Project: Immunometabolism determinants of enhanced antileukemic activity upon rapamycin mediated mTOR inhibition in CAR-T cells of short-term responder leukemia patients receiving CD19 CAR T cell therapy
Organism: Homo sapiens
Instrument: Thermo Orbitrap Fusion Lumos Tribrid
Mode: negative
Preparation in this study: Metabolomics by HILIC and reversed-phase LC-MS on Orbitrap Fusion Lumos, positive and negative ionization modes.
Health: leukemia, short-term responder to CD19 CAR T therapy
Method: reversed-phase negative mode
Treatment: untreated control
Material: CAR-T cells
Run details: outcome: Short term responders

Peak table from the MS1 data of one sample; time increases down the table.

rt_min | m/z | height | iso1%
0.06 | 406.7937 | 7.4e5 | 26
0.06 | 421.7973 | 7.3e5 | 22
0.06 | 626.7249 | 4.1e5 | -
0.06 | 627.7236 | 3.9e5 | -
0.06 | 187.9420 | 3.5e5 | -
0.06 | 776.6504 | 3.0e5 | -
0.06 | 632.7177 | 2.6e5 | 22
0.06 | 194.9052 | 2.5e5 | -
0.06 | 439.8080 | 1.8e5 | -
0.06 | 307.8665 | 1.5e5 | -
0.06 | 456.7927 | 1.4e5 | -
0.06 | 625.6423 | 1.4e5 | -
0.06 | 232.9321 | 1.3e5 | -
0.06 | 396.7887 | 1.3e5 | -
0.06 | 778.6482 | 1.3e5 | -
0.06 | 319.8776 | 1.3e5 | -
0.06 | 419.8021 | 1.0e5 | -
0.06 | 914.5685 | 8.7e4 | -
0.06 | 312.8599 | 8.5e4 | -
0.06 | 364.7987 | 7.9e4 | -
0.06 | 424.7839 | 7.5e4 | -
0.06 | 832.5461 | 7.5e4 | -
0.06 | 250.8585 | 7.4e4 | -
0.06 | 992.5112 | 7.4e4 | -
0.06 | 618.6908 | 7.1e4 | -
0.06 | 641.6585 | 6.8e4 | -
0.07 | 306.8688 | 7.5e5 | -
0.07 | 672.6549 | 7.2e5 | 26
0.07 | 486.7859 | 6.6e5 | 18
0.07 | 196.8943 | 5.5e5 | -
0.07 | 558.7159 | 5.2e5 | 20
0.07 | 145.9418 | 4.5e5 | 20
0.07 | 698.6544 | 4.5e5 | 67
0.07 | 292.8691 | 4.2e5 | -
0.07 | 586.6912 | 4.2e5 | 22
0.07 | 772.5794 | 4.0e5 | 29
0.07 | 188.9131 | 3.6e5 | -
0.07 | 342.8245 | 3.3e5 | -
0.07 | 280.8688 | 3.0e5 | -
0.07 | 416.7969 | 2.9e5 | -
0.07 | 671.6488 | 2.8e5 | -
0.07 | 846.5802 | 2.8e5 | 40
0.07 | 103.9202 | 2.4e5 | -
0.07 | 670.6581 | 2.2e5 | -
0.07 | 732.6214 | 2.1e5 | 26
0.07 | 620.7119 | 2.1e5 | -
0.07 | 232.9027 | 2.1e5 | -
0.07 | 667.6532 | 2.0e5 | 39
0.07 | 338.8403 | 1.9e5 | -
0.07 | 100.9535 | 1.9e5 | -
0.07 | 264.8738 | 1.8e5 | -
0.07 | 484.7711 | 1.8e5 | -
0.07 | 406.8106 | 1.8e5 | 29
0.07 | 550.7281 | 1.6e5 | -
0.07 | 442.7499 | 1.5e5 | -
0.07 | 770.5839 | 1.5e5 | 74
0.07 | 479.7970 | 1.3e5 | -
0.07 | 218.8685 | 1.3e5 | -
0.07 | 978.4774 | 1.3e5 | -
0.07 | 626.6477 | 1.2e5 | -
0.07 | 150.9157 | 1.2e5 | -
0.07 | 412.7851 | 1.1e5 | -
0.07 | 333.8672 | 1.1e5 | -
0.07 | 332.8685 | 1.1e5 | -
0.07 | 212.9160 | 1.1e5 | -
0.07 | 844.5839 | 1.1e5 | 58
0.07 | 478.7986 | 1.1e5 | -
0.07 | 584.6959 | 1.1e5 | -
0.07 | 260.8629 | 1.1e5 | -
0.07 | 160.9180 | 1.0e5 | -
0.07 | 294.8695 | 9.9e4 | -
0.07 | 485.7692 | 9.8e4 | -
0.07 | 502.7609 | 9.4e4 | -
0.07 | 639.6576 | 9.4e4 | -
0.07 | 337.8226 | 9.3e4 | -
0.07 | 739.5824 | 9.2e4 | -
0.07 | 312.8411 | 9.0e4 | -
0.07 | 241.9109 | 8.8e4 | -
0.07 | 916.5138 | 8.6e4 | 65
0.07 | 101.9519 | 8.4e4 | -
0.07 | 103.9492 | 8.3e4 | -
0.07 | 172.9579 | 8.3e4 | -
0.07 | 339.8388 | 8.3e4 | -
0.07 | 238.9156 | 8.1e4 | -
0.07 | 539.7328 | 7.8e4 | -
0.07 | 880.5404 | 7.0e4 | -
0.07 | 676.6511 | 6.9e4 | -
0.07 | 820.5830 | 6.8e4 | -
0.08 | 404.8465 | 6.3e5 | 12
0.08 | 349.8670 | 3.6e5 | -
0.08 | 768.6372 | 3.3e5 | 25
0.08 | 474.7812 | 2.5e5 | -
0.08 | 105.9359 | 2.2e5 | -
0.08 | 704.6471 | 2.0e5 | 22
0.08 | 918.5100 | 2.0e5 | 34
0.08 | 567.7270 | 2.0e5 | -
0.08 | 187.9290 | 1.7e5 | -
0.08 | 384.8459 | 1.5e5 | -
0.08 | 237.8977 | 1.5e5 | -
0.08 | 817.5778 | 1.5e5 | 40
